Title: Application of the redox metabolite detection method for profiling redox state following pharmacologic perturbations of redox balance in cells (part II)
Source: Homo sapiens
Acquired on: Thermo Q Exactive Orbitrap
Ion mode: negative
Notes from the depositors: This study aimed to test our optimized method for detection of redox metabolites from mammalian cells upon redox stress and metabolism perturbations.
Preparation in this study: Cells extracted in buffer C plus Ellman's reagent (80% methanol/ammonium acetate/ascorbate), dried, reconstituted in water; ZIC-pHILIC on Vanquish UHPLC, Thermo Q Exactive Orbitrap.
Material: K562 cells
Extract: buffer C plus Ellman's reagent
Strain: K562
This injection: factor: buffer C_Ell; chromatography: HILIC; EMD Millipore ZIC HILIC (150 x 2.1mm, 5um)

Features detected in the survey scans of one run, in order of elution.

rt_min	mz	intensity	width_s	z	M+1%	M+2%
12.14	96.963	2.0e5	13	-	-	-
12.14	152.918	1.7e5	15	-	-	-
12.14	286.920	1.6e5	72	-	-	-
12.14	774.941	1.0e5	11	-	-	-
12.14	508.885	7.4e4	11	-	-	-
12.14	256.236	6.9e4	30	-	-	-
12.14	96.935	6.7e4	9	-	-	-
12.14	335.990	6.4e4	12	-	-	-
12.14	232.884	6.3e4	12	-	-	-
12.14	79.957	6.2e4	13	-	-	-
12.16	314.865	6.7e4	9	-	-	-
12.18	436.957	5.2e5	15	1	6	4
12.18	85.030	4.9e5	15	-	-	-
12.18	330.842	2.0e5	10	-	-	-
12.18	218.905	1.4e5	15	-	-	-
12.18	144.980	1.3e5	15	-	-	-
12.18	314.877	1.1e5	8	-	-	-
12.18	239.060	8.6e4	117	-	-	-
12.21	212.989	2.2e5	17	-	-	-
12.21	259.023	2.0e5	25	-	-	-
12.21	191.009	2.0e5	15	-	-	-
12.21	142.015	1.5e5	15	-	-	-
12.21	556.907	1.5e5	11	-	-	-
12.21	391.033	1.5e5	9	-	-	-
12.21	288.918	8.4e4	26	-	-	-
12.21	197.973	7.3e4	13	-	-	-
12.25	91.022	9.0e5	11	-	-	-
12.25	288.987	8.7e5	13	1	7	4
12.25	143.108	6.5e5	28	-	-	-
12.25	186.005	3.2e5	15	-	-	-
12.25	168.991	2.9e5	24	-	-	-
12.25	458.938	2.3e5	11	1	11	-
12.25	579.946	1.4e5	13	1	5	-
12.25	294.994	1.0e5	15	-	-	-
12.25	231.000	8.9e4	12	-	-	-
12.25	241.012	8.5e4	25	-	-	-
12.25	137.025	6.9e4	22	-	-	-
12.25	313.983	6.5e4	8	-	-	-
12.27	463.004	6.7e4	9	-	-	-
12.29	124.017	4.1e5	15	-	-	-
12.29	191.011	2.4e5	17	-	-	-
12.29	191.012	2.1e5	17	-	-	-
12.29	310.969	2.0e5	10	-	-	-
12.29	216.919	1.4e5	26	-	-	-
12.29	112.012	1.3e5	35	-	-	-
12.29	123.009	1.1e5	17	-	-	-
12.29	365.037	6.4e4	15	-	-	-
12.32	106.996	7.9e5	65	-	-	-
12.32	251.470	5.5e5	17	2	21	-
12.32	360.971	3.1e5	29	1	9	-
12.32	504.945	2.2e5	20	-	-	-
12.32	207.015	1.3e5	15	-	-	-
12.32	213.002	1.0e5	22	-	-	-
12.32	252.469	7.1e4	16	-	-	-
12.32	205.036	7.1e4	13	-	-	-
12.34	406.993	9.2e4	16	-	-	-
12.36	402.012	4.2e5	16	1	8	5
12.36	503.945	3.5e5	20	-	-	-
12.36	604.071	1.6e5	12	1	28	12
12.36	821.978	6.3e4	13	-	-	-
12.38	537.935	1.0e5	17	-	-	-
12.39	94.981	9.9e5	37	-	-	-
12.39	91.022	9.1e5	9	-	-	-
12.39	191.029	1.8e5	17	-	-	-
12.39	503.961	1.8e5	16	-	-	-
12.39	462.068	6.8e4	10	1	34	-
12.41	482.980	3.9e5	18	1	44	-
12.41	388.976	7.8e4	12	-	-	-
12.43	369.000	3.2e5	24	1	6	-
12.43	601.935	1.5e5	20	-	-	-
12.43	602.923	1.1e5	15	-	-	-
12.43	163.025	1.1e5	17	-	-	-
12.43	402.046	8.8e4	12	-	-	-
12.43	623.910	6.3e4	5	-	-	-
12.43	505.948	6.2e4	19	-	-	-
12.47	131.083	3.3e5	20	-	-	-
12.47	122.991	2.9e5	28	-	-	-
12.47	191.032	8.1e4	9	-	-	-
12.49	304.079	2.1e5	12	1	10	-
12.50	194.947	1.8e5	17	-	-	-
12.50	189.004	1.1e5	11	-	-	-
12.50	94.993	1.1e5	65	-	-	-
12.50	172.025	9.1e4	17	-	-	-
12.50	124.041	7.4e4	24	-	-	-
12.50	212.003	6.9e4	20	-	-	-
12.54	115.077	3.7e5	63	-	-	-
12.54	73.030	3.2e5	41	-	-	-
12.54	367.053	6.9e4	7	-	-	-
12.58	244.997	2.4e5	15	-	-	-
12.61	458.949	1.6e5	24	-	-	-
12.61	115.040	1.3e5	171	-	-	-
12.61	247.010	1.2e5	8	-	-	-
12.61	314.906	9.9e4	9	-	-	-
12.61	257.966	7.3e4	7	-	-	-
12.61	423.092	6.4e4	9	-	-	-
12.65	197.969	2.3e5	9	-	-	-
12.65	395.969	1.9e5	7	-	-	-
12.65	317.937	1.6e5	9	-	-	-
12.65	411.996	1.5e5	15	-	-	-
12.65	293.937	9.7e4	7	-	-	-
